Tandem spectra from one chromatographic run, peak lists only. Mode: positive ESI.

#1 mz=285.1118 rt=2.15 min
96.0809	3
114.0915	18
115.0949	5
161.0595	14
165.0693	3
193.0646	7
210.0674	3
221.0595	23
222.0638	3
225.0907	31
226.0942	3
238.0621	6
253.0856	100
254.0902	13
270.0878	4
285.1111	11

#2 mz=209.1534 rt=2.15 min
57.0705	4
71.0497	5
81.0704	4
93.0701	4
95.0494	11
99.0443	22
109.0650	100
110.0684	6
111.0804	4
133.1011	9
135.0805	5
151.0388	9
153.0908	16
173.1325	5
185.9273	3
191.1426	5
203.9381	9
209.1530	5

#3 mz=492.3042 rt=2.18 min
73.0289	1
151.0387	1
346.0664	1
361.0913	10
361.2101	1
362.2419	1
380.2516	2
492.3040	100

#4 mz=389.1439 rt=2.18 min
53.0392	14
69.0340	53
81.0339	58
85.0288	46
97.0286	28
99.0440	20
109.0285	87
127.0389	59
153.0545	77
154.0617	11
167.0701	12
169.0498	13
170.0570	36
184.0727	11
185.0806	100
187.0598	22
207.0648	14
275.0914	12

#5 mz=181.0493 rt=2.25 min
65.0392	12
67.0548	5
69.0341	2
82.0417	4
85.0288	9
93.0337	4
95.0494	3
97.0651	6
107.0857	2
110.0363	6
111.0442	5
125.0597	5
138.0309	4
142.0258	5
153.0544	12
171.0649	22
174.9843	2
181.0492	100

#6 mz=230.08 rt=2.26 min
67.0548	3
81.0702	2
83.0108	8
105.0336	3
109.1011	15
131.0015	2
145.0648	2
148.0755	100
149.0787	3
170.0573	4
207.7628	2
230.0788	29

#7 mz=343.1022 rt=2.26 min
69.0340	5
81.0340	17
85.0289	7
97.0287	2
99.0445	3
109.0286	7
114.0915	9
123.0442	3
127.0391	2
140.0467	10
155.0701	7
171.0648	2
181.0494	100
182.0527	4

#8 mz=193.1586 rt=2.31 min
61.0113	17
81.0704	30
93.0703	15
95.0859	37
105.0702	36
107.0858	31
109.0651	17
109.1014	38
119.0857	44
123.0806	20
123.1168	17
133.0649	29
133.1011	40
135.1168	58
137.0960	27
161.0596	21
175.1481	60
193.1587	100

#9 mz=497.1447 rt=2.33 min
135.0442	6
139.0392	3
151.0391	11
153.0547	83
154.0582	5
163.0391	10
167.0336	2
177.0550	6
182.0572	2
191.0341	100
192.0378	8
195.0654	2
215.0340	4
219.0294	2
273.0767	4

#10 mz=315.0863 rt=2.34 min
114.0916	8
135.0441	5
151.0390	18
153.0183	6
163.0388	11
191.0338	100
192.0370	6
273.0756	7
283.0973	2

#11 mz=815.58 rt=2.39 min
64.0563	2
64.0600	5
642.5164	1
815.5825	100

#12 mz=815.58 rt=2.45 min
62.9273	1
213.8804	1
261.8654	1
418.2300	1
545.9645	1
620.3405	1
735.2036	1
760.1857	1
815.5804	100

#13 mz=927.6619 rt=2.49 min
927.6615	100

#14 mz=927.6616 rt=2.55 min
927.6613	100

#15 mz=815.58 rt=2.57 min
65.2778	2
153.0550	1
815.5803	100

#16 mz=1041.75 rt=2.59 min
1040.7438	91
1041.7462	100

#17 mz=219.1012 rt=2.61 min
129.0698	15
131.0854	30
141.0696	17
157.0645	18
158.0720	8
159.0801	29
160.0738	4
161.0957	4
169.0643	15
170.0720	5
174.0672	46
175.0749	12
186.0671	12
189.0907	100
190.0937	7
191.1064	6
201.0907	39
219.1011	41

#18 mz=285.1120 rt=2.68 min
161.0594	15
165.0692	3
193.0648	8
210.0672	4
221.0593	26
222.0641	3
225.0905	30
226.0938	3
238.0620	5
253.0853	100
254.0903	12
270.0873	4
285.1113	15

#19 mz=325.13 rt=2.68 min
181.0494	13
187.0749	11
201.0905	37
207.0648	47
221.0438	30
229.0854	19
233.1165	34
235.0596	85
237.0753	38
243.1016	26
248.0676	28
249.0749	32
250.0471	28
261.1115	58
263.0906	40
265.0700	100
274.0824	13
289.1067	36

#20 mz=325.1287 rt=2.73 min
201.0910	32
207.0651	50
219.1016	11
221.0444	31
223.0591	11
229.0856	19
233.1169	29
235.0600	100
237.0755	34
243.1017	22
248.0678	26
249.0758	26
250.0464	21
261.1120	40
263.0912	33
265.0701	77
274.0840	16
289.1071	32

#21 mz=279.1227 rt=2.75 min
71.0496	13
79.0547	19
81.0340	5
95.0496	4
97.0650	7
117.0699	6
123.0441	18
145.0282	7
145.0647	14
149.0231	7
151.0752	100
152.0787	4
165.0544	32
173.0595	20
215.1065	13
233.1169	8
243.1012	6
261.1119	12

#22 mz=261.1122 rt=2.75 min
71.0497	12
79.0546	21
81.0339	8
95.0496	9
97.0650	8
117.0699	16
123.0440	9
145.0648	12
145.1013	13
151.0752	100
165.0544	83
173.0593	11
173.0960	14
201.0907	20
215.1060	9
219.1014	11
243.1016	11
261.1085	9

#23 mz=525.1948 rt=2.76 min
79.0159	3
95.0107	11
114.0916	12
118.8602	2
138.0287	3
141.0522	11
151.0391	3
153.0543	8
199.0575	18
205.0490	3
227.0528	25
243.0472	8
245.0627	4
246.0864	8
301.0882	4
321.1320	3
465.1761	4
525.1941	100

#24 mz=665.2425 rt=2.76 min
95.0106	5
113.0210	10
114.0915	7
161.0595	6
181.0491	7
185.0418	14
189.0517	10
193.0857	14
201.0362	7
203.0522	50
232.0703	18
233.0780	10
261.0723	8
276.0963	100
277.1033	24
455.1671	47
485.1766	8
665.2394	12

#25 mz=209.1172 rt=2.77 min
69.0704	18
71.0497	20
79.0547	17
93.0702	28
105.0702	20
106.0416	22
107.0858	42
121.0649	56
121.1013	32
125.0597	15
131.0855	100
145.1011	44
149.0597	38
149.0960	91
153.0545	20
163.1116	35
191.1066	33
209.1171	33

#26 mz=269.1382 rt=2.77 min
67.0548	8
69.0704	10
71.0496	10
79.0548	12
93.0702	14
105.0701	11
107.0859	21
119.0854	10
121.0652	16
121.1017	14
131.0855	100
145.1012	45
149.0959	75
153.0549	7
163.1115	21
173.0961	7
191.1065	35
209.1176	19

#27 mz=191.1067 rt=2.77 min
79.0547	5
91.0546	6
105.0700	6
107.0494	5
107.0856	4
117.0700	5
129.0696	5
131.0855	100
132.0887	6
135.0440	14
145.1010	47
147.0803	11
149.0960	9
163.0388	22
163.0749	7
163.1114	6
173.0958	8
191.1064	39

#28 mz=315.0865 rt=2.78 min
135.0438	5
151.0388	16
153.0180	9
163.0387	11
191.0336	100
192.0365	4
273.0754	8
283.0954	2

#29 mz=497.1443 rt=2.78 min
96.0811	3
114.0914	22
135.0440	8
139.0389	3
151.0386	10
153.0543	100
154.0578	5
163.0385	11
167.0337	2
177.0540	7
191.0336	92
192.0372	7
195.0648	3
209.0799	3
209.1645	3
215.0327	4
228.1593	3
273.0751	3

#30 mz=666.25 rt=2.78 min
113.0211	12
114.0912	8
153.0542	7
161.0592	8
185.0421	17
189.0515	13
193.0855	13
201.0360	5
203.0522	57
232.0705	19
233.0775	13
261.0724	9
276.0964	100
277.1018	42
455.1677	42
456.1694	17
485.1750	6
666.2411	6

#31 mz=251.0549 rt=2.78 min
119.0856	1
145.1011	1
147.0802	2
153.0177	2
163.0386	44
164.0420	2
181.0491	1
191.0332	1
191.0697	2
191.1066	2
192.0413	5
209.0441	15
251.0546	100

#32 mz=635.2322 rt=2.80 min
95.0104	9
96.0183	6
112.0132	7
113.0210	16
114.0913	6
151.0390	14
161.0590	6
185.0417	24
189.0517	10
193.0854	12
201.0364	11
203.0522	57
261.0726	7
276.0964	100
277.1037	38
425.1565	46
455.1654	7
635.2318	30

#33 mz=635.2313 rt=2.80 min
84.0186	6
95.0107	9
112.0134	6
113.0211	22
185.0418	25
189.0515	10
193.0855	12
201.0364	13
202.0598	6
203.0521	70
204.0559	7
261.0726	9
276.0963	100
277.1023	50
278.1057	8
425.1565	32
426.1602	17
635.2301	18

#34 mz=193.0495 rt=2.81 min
79.0545	3
91.0545	2
103.0546	3
105.0700	31
115.0542	4
118.0414	4
119.0855	2
133.0646	35
134.0673	2
135.0803	4
137.0598	3
143.0600	2
149.0593	2
150.0672	9
151.0386	4
161.0594	25
165.0908	9
193.0493	100

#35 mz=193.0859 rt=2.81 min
79.0547	8
91.0545	6
103.0545	8
105.0700	84
115.0543	9
118.0414	12
133.0647	100
133.1010	5
134.0671	5
135.0802	10
137.0597	10
143.0598	7
150.0674	26
151.0391	11
161.0594	73
165.0909	26
175.1482	5
193.0854	46

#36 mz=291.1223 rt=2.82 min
131.0854	7
143.0854	6
159.0803	18
161.0956	6
170.0724	17
171.0801	12
187.0751	28
189.0910	14
198.0673	9
199.0749	10
204.0779	10
216.0777	26
221.1163	5
231.1012	71
232.1050	6
249.1117	100
250.1151	8
291.1224	38

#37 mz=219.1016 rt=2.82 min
93.0700	7
95.0857	8
107.0855	9
129.0695	12
131.0854	32
135.0807	13
141.0697	16
157.0644	16
159.0801	33
159.1160	9
169.0644	14
174.0673	44
175.0751	22
186.0666	13
189.0907	100
190.0943	8
201.0907	47
219.1011	44

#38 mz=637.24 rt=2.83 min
63.9287	32
63.9325	9
95.0104	10
113.0210	25
114.0914	15
153.0540	6
185.0414	26
189.0522	11
201.0364	15
203.0521	48
204.0553	19
261.0739	6
276.0961	100
277.1005	95
278.1059	29
425.1555	16
426.1598	32
637.2332	6

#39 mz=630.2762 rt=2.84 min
105.0698	2
114.0914	14
133.0648	7
137.0595	2
147.0435	3
161.0592	31
165.0914	3
193.0856	100
194.0890	3
405.3717	2

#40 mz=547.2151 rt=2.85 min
69.0702	3
77.9555	3
96.0811	7
97.0286	3
114.0911	31
153.0545	4
186.1049	3
193.0864	4
205.0468	100
209.1652	11
259.0945	19
293.0998	6
307.1135	4
409.4304	3
448.9896	3
547.2159	13

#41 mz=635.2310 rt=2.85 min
95.0103	7
96.0183	4
112.0130	3
113.0207	10
114.0912	11
185.0417	20
189.0515	11
193.0853	7
201.0362	11
202.0591	7
203.0520	39
247.0939	4
261.0723	7
276.0960	100
277.1034	30
381.1161	7
425.1566	30
635.2297	25

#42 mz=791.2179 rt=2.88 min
153.0543	62
154.0573	2
163.0393	2
297.0756	2
335.0532	6
363.0485	8
395.0757	100
396.0803	11
545.1079	5
559.1204	5
577.1325	5

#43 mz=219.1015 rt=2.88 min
129.0698	13
131.0854	31
141.0695	16
145.1010	7
157.0645	20
159.0802	29
159.1160	9
169.0641	15
170.0721	7
174.0673	43
175.0750	16
186.0673	11
189.0907	100
190.0947	8
191.1061	7
201.0907	38
201.1637	6
219.1012	43

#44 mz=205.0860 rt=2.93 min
103.0548	2
115.0543	11
117.0700	45
118.0732	3
145.0647	100
146.0680	7
155.0602	18
161.0596	7
173.0596	56
174.0632	5
190.0623	11
205.0859	7

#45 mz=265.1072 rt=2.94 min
117.0700	15
131.0855	2
145.0646	49
155.0601	5
159.0800	7
167.0705	5
173.0597	100
174.0636	8
175.0752	2
187.0754	6
190.0623	21
202.0623	4
203.0700	10
205.0859	34
205.1217	5
217.0858	47
218.0911	6
219.1006	2

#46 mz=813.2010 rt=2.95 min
245.0630	3
385.0322	7
417.0581	100
418.0610	10
449.0848	9
523.1047	2
539.0963	3
567.0901	7
571.1197	4
599.1159	55
600.1201	9
631.1420	76
632.1451	16
813.1993	17

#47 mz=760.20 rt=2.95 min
153.0546	100
154.0580	11
163.0394	4
167.0702	6
229.0504	5
271.0598	7
325.0702	5
335.0545	12
336.0583	5
349.0709	5
353.0645	11
363.0499	16
364.0549	5
367.0828	6
377.0655	4
395.0761	89
396.0794	34
577.1362	5

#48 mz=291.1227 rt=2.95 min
131.0856	11
143.0854	4
149.0960	8
153.0697	4
159.0800	22
170.0724	18
171.0798	14
187.0750	30
189.0911	14
198.0670	8
199.0746	7
204.0771	4
216.0779	24
231.1012	84
232.1048	5
249.1118	100
250.1144	4
291.1222	44

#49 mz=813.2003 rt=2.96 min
385.0306	7
417.0580	100
418.0605	33
449.0827	7
567.0868	8
599.1158	42
600.1199	26
601.1173	2
631.1416	69
632.1442	39
633.1483	6
813.1997	12

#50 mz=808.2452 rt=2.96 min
114.0910	2
153.0544	73
154.0588	2
163.0393	2
167.0700	3
257.0430	2
271.0591	3
335.0551	5
353.0658	6
363.0498	9
367.0799	6
395.0759	100
396.0797	10
545.1055	2
559.1224	9
577.1343	21
578.1333	3

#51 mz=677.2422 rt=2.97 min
114.0911	17
131.0488	5
137.0596	4
139.0387	12
151.0388	26
153.0543	5
163.0755	3
167.0702	6
181.0491	4
209.1667	4
227.0520	5
232.0703	41
233.0779	6
245.0629	100
246.0859	11
319.0809	9
425.1569	19
455.1658	13

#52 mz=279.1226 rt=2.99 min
71.0496	32
79.0546	73
95.0855	20
109.0649	36
117.0700	28
123.0440	59
133.0646	19
145.0645	33
149.0230	58
151.0750	100
165.0545	21
173.0956	32
201.0909	29
205.1220	43
215.1062	19
219.1017	18
233.1167	23
261.1115	26

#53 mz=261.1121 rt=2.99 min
131.0851	7
141.0698	10
157.0648	4
158.0725	2
159.0803	11
169.0648	10
170.0721	6
174.0673	10
175.0748	7
186.0673	14
189.0907	49
191.1064	5
201.0907	100
202.0947	7
219.1012	64
220.1051	4

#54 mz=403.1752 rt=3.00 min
107.0491	35
129.0698	17
131.0849	19
153.0545	15
157.0645	44
161.0594	27
161.0957	19
167.0700	73
174.0670	19
181.0855	47
189.0905	100
223.0750	16
251.0699	16
251.1063	13
255.1010	23
283.0957	27
283.1325	25
315.1218	26

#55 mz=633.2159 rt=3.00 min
114.0915	3
151.0396	2
153.0540	2
167.0705	2
181.0497	3
190.0233	76
191.0270	2
246.0866	6
307.0793	9
321.1307	5
335.0733	40
351.0677	6
353.0837	10
393.1165	6
409.1111	9
487.5090	2
573.1953	6
633.2141	100

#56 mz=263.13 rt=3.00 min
128.0619	4
143.0853	34
147.0801	3
149.0956	4
171.0801	47
172.0833	3
175.0750	100
176.0784	8
177.0906	16
188.0826	3
202.0938	3
203.1067	17

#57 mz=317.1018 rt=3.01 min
98.9756	25
107.0493	100
116.9860	9
121.0646	7
135.0440	8
137.0595	86
151.0388	11
158.9963	9
163.0387	26
181.0491	39
189.0904	9
239.0697	7
243.1012	88
256.0730	14
257.0798	9
267.0647	12
271.0958	34
299.0894	16

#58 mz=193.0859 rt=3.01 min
83.0493	11
91.0543	11
95.0859	12
105.0700	81
107.0856	13
109.1014	21
115.0542	8
119.0856	19
121.1011	11
123.0804	10
133.0646	90
133.1010	87
135.1166	22
137.0958	11
147.1164	15
161.0594	86
175.1475	17
193.0855	100

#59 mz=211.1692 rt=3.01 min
69.0703	24
81.0703	23
83.0494	16
93.0700	20
95.0858	32
105.0699	22
107.0857	31
109.0648	21
109.1013	100
119.0857	21
123.0801	12
123.1168	16
133.1010	55
135.1167	63
137.0960	16
151.1115	35
151.1475	14
167.0708	17

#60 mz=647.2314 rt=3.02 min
95.0108	6
131.0491	4
141.0522	4
163.0751	5
199.0573	4
202.0600	18
227.0519	10
245.0628	100
246.0859	20
395.1457	8
425.1570	8
647.2299	16

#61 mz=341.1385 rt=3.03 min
114.0916	31
137.0595	100
175.0750	27
187.0749	29
189.0908	23
211.0749	17
231.0805	16
239.0693	27
256.0721	14
263.1063	36
270.0880	30
271.0956	43
276.0782	15
279.1014	18
283.0961	21
291.1010	74
292.1059	13
323.1267	14

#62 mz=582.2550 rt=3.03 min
131.0492	18
137.0596	79
143.0848	7
151.0752	41
153.0546	4
161.0594	5
163.0751	100
171.0801	84
175.0752	91
177.0908	39
189.0908	46
203.1062	42
237.1130	4
253.1211	18
263.1278	10
281.1168	13
285.1110	36
313.1436	30

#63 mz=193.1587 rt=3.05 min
69.0340	13
69.0704	17
81.0703	22
83.0495	22
93.0702	14
95.0858	30
105.0700	18
107.0857	21
109.0649	17
109.1013	37
119.0856	28
123.0805	27
123.1168	28
133.1011	23
135.1167	35
137.0959	18
175.1479	37
193.1585	100

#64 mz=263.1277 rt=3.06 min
53.0392	2
63.9100	5
63.9137	2
81.0340	4
128.0617	4
143.0853	40
171.0801	52
172.0838	5
175.0751	100
176.0782	7
177.0906	16
188.0827	3
190.0938	2
202.0934	4
203.1064	19
263.1270	4

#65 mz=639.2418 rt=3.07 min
114.0912	5
153.0550	4
160.8128	4
175.0364	100
219.0629	15
224.2061	4
246.0864	6
259.0928	39
279.0999	4
385.1241	44
399.1416	37
402.8456	5
501.5824	5
563.8434	4
639.2416	43

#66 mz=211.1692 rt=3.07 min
69.0704	54
71.0496	33
81.0703	48
83.0496	30
85.0653	38
93.0701	44
95.0858	100
99.0441	32
107.0857	48
109.0650	32
109.1013	99
119.0854	40
123.1163	41
133.1010	35
135.1166	88
137.0963	38
167.0704	33
175.1477	34

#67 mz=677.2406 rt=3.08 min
114.0919	7
137.0594	8
139.0368	22
151.0383	8
153.0544	25
167.0316	13
167.0698	10
185.0419	28
193.0853	10
202.0598	6
243.0458	9
245.0625	70
276.0960	100
277.1025	29
313.0705	6
425.1555	40
516.1934	6
677.2389	26

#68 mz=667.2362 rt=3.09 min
52.9869	6
146.0416	6
153.0536	8
203.0675	11
205.0466	39
384.6860	7
394.7581	6
425.1217	28
440.1429	100
561.8276	7

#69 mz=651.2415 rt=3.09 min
52.9774	2
114.0914	3
153.0543	5
176.0444	32
246.0851	29
294.0858	5
309.0732	10
319.1143	29
324.0963	100
325.0995	6
355.1146	81
356.1180	4
421.4037	2
498.3484	3

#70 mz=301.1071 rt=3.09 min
67.0547	3
98.9758	6
114.0912	4
119.0863	3
137.0597	7
149.0595	62
151.0392	26
153.0541	3
177.0543	100
178.0569	5
209.0596	4
213.0908	7
237.0535	4
241.0855	14
254.0567	4
269.0806	34
273.1113	15
301.1057	4

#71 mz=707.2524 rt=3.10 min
95.0105	10
141.0519	7
153.0545	9
161.0594	12
193.0857	30
199.0569	6
205.0860	9
227.0513	16
232.0698	24
233.0782	4
245.0625	100
261.0727	6
276.0958	71
277.1025	13
437.1402	7
455.1671	31
485.1709	4
707.2441	6

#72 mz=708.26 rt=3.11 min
95.0106	13
141.0521	9
161.0595	16
185.0413	6
189.0517	9
193.0855	32
199.0570	9
215.0672	7
227.0521	18
232.0699	25
233.0765	8
245.0627	100
246.0656	11
276.0962	79
277.1015	23
455.1667	28
456.1695	10
485.1752	10

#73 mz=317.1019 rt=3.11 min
125.0234	20
137.0596	77
139.0382	10
151.0385	42
161.0593	9
163.0385	100
175.0386	11
189.0910	26
193.0490	24
197.0588	10
203.0700	23
229.0853	20
239.0703	26
257.0793	35
267.0645	41
271.0969	12
281.0820	9
299.0909	52

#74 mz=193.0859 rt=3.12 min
79.0547	10
81.0703	11
95.0856	14
105.0700	83
107.0855	10
109.1012	12
118.0412	11
119.0853	15
123.0804	12
123.1164	11
133.0645	100
133.1009	41
135.1166	18
150.0672	19
161.0593	81
165.0910	20
175.1478	17
193.0856	43

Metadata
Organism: Euphorbiaceae
Instrument: Q-Exactive Plus
Preparation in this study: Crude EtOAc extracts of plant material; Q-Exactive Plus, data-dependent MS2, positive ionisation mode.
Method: Q-Exactive Plus, ddMS2, positive mode
Material: plant crude extract
Setting: New Caledonia
Extract: ethyl acetate
Data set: New Caledonian Euphorbiaceae part1
